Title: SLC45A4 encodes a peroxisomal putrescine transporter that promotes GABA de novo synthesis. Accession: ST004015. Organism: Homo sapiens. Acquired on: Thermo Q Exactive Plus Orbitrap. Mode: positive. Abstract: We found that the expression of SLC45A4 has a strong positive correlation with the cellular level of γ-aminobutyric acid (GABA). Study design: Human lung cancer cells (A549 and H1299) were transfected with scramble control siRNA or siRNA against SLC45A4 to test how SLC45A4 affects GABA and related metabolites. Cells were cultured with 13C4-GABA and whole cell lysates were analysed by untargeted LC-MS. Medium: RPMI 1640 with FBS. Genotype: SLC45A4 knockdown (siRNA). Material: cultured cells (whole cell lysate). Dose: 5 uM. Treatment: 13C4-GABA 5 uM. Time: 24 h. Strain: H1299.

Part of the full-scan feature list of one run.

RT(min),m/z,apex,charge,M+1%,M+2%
6.43,96.045,4.6e4,-,-,-
6.43,436.341,4.2e4,-,-,-
6.43,344.157,4.0e4,-,-,-
6.43,399.250,4.0e4,-,-,-
6.43,141.998,3.7e4,-,-,-
6.43,292.284,3.2e4,-,-,-
6.43,206.139,3.1e4,-,-,-
6.44,122.081,2.6e5,-,-,-
6.44,168.123,1.9e5,-,-,-
6.44,284.185,9.8e4,-,-,-
6.44,240.180,9.1e4,-,-,-
6.44,226.180,6.7e4,-,-,-
6.44,256.154,4.1e4,-,-,-
6.44,112.979,3.9e4,-,-,-
6.44,97.992,3.7e4,-,-,-
6.44,194.146,3.7e4,-,-,-
6.44,99.056,3.6e4,-,-,-
6.44,245.042,3.6e4,-,-,-
6.44,307.062,3.1e4,-,-,-
6.44,251.185,2.8e5,-,-,-
6.44,332.148,1.2e5,1,26,-
6.44,90.092,9.0e4,-,-,-
6.44,255.980,5.4e4,-,-,-
6.44,89.079,5.1e4,-,-,-
6.44,219.017,4.9e4,-,-,-
6.44,247.226,4.7e4,-,-,-
6.44,192.138,4.5e4,-,-,-
6.44,124.076,4.2e4,-,-,-
6.44,113.071,4.1e4,-,-,-
6.44,401.206,4.1e4,-,-,-
6.44,310.222,4.0e4,-,-,-
6.44,167.964,3.9e4,-,-,-
6.45,196.154,1.5e5,-,-,-
6.45,178.122,1.4e5,-,-,-
6.45,388.211,1.2e5,-,-,-
6.45,121.067,1.1e5,-,-,-
6.45,79.044,1.0e5,-,-,-
6.45,119.073,8.9e4,-,-,-
6.45,117.066,8.5e4,-,-,-
6.45,125.025,6.0e4,-,-,-
6.45,334.921,5.2e4,-,-,-
6.45,102.059,4.6e4,-,-,-
6.45,172.097,3.5e4,-,-,-
6.45,340.996,3.3e4,-,-,-
6.45,157.133,3.2e4,-,-,-
6.45,179.118,3.2e4,-,-,-
6.46,103.043,1.0e5,-,-,-
6.46,264.975,6.9e4,-,-,-
6.46,147.162,5.8e4,-,-,-
6.46,139.050,5.2e4,-,-,-
6.46,105.034,4.5e4,-,-,-
6.46,240.002,4.1e4,-,-,-
6.46,182.117,3.9e4,-,-,-
6.46,326.253,3.9e4,-,-,-
6.46,458.933,3.7e4,-,-,-
6.46,141.983,3.4e4,-,-,-
6.46,178.880,3.3e4,-,-,-
6.46,208.169,3.3e4,-,-,-
6.46,164.078,3.3e4,-,-,-
6.46,172.133,3.2e4,-,-,-
6.46,298.107,3.1e4,-,-,-
6.46,147.080,3.1e4,-,-,-
6.46,308.279,9.7e4,-,-,-
6.46,322.989,5.7e4,-,-,-
6.46,371.315,5.4e4,-,-,-
6.46,379.991,4.9e4,-,-,-
6.46,364.016,4.2e4,-,-,-
6.46,263.978,3.3e4,-,-,-
6.46,140.107,3.3e4,-,-,-
6.46,518.945,3.3e4,-,-,-
6.46,103.087,3.3e4,-,-,-
6.46,374.105,3.1e4,-,-,-
6.47,338.965,1.1e5,-,-,-
6.47,318.947,9.8e4,-,-,-
6.47,200.893,6.5e4,-,-,-
6.47,266.865,4.7e4,-,-,-
6.47,302.915,4.0e4,-,-,-
6.47,219.174,3.8e4,-,-,-
6.47,127.123,3.7e4,-,-,-
6.47,200.863,3.6e4,-,-,-
6.47,442.961,1.2e5,-,-,-
6.47,420.969,9.5e4,-,-,-
6.47,316.226,3.2e4,-,-,-
6.47,141.066,3.1e4,-,-,-
6.48,184.920,2.0e5,-,-,-
6.48,360.957,1.8e5,-,-,-
6.48,198.989,1.8e5,-,-,-
6.48,218.943,1.7e5,-,-,-
6.48,404.992,7.7e4,-,-,-
6.48,381.253,5.4e4,-,-,-
6.48,183.011,4.9e4,-,-,-
6.49,250.891,1.7e5,-,-,-
6.49,312.891,6.4e4,-,-,-
6.49,332.894,6.3e4,-,-,-
6.49,396.874,4.6e4,-,-,-
6.49,122.945,3.9e4,-,-,-
6.49,245.971,3.9e4,-,-,-
6.49,244.932,3.1e4,-,-,-
6.49,89.108,2.8e5,-,-,-
6.49,72.081,2.1e5,-,-,-
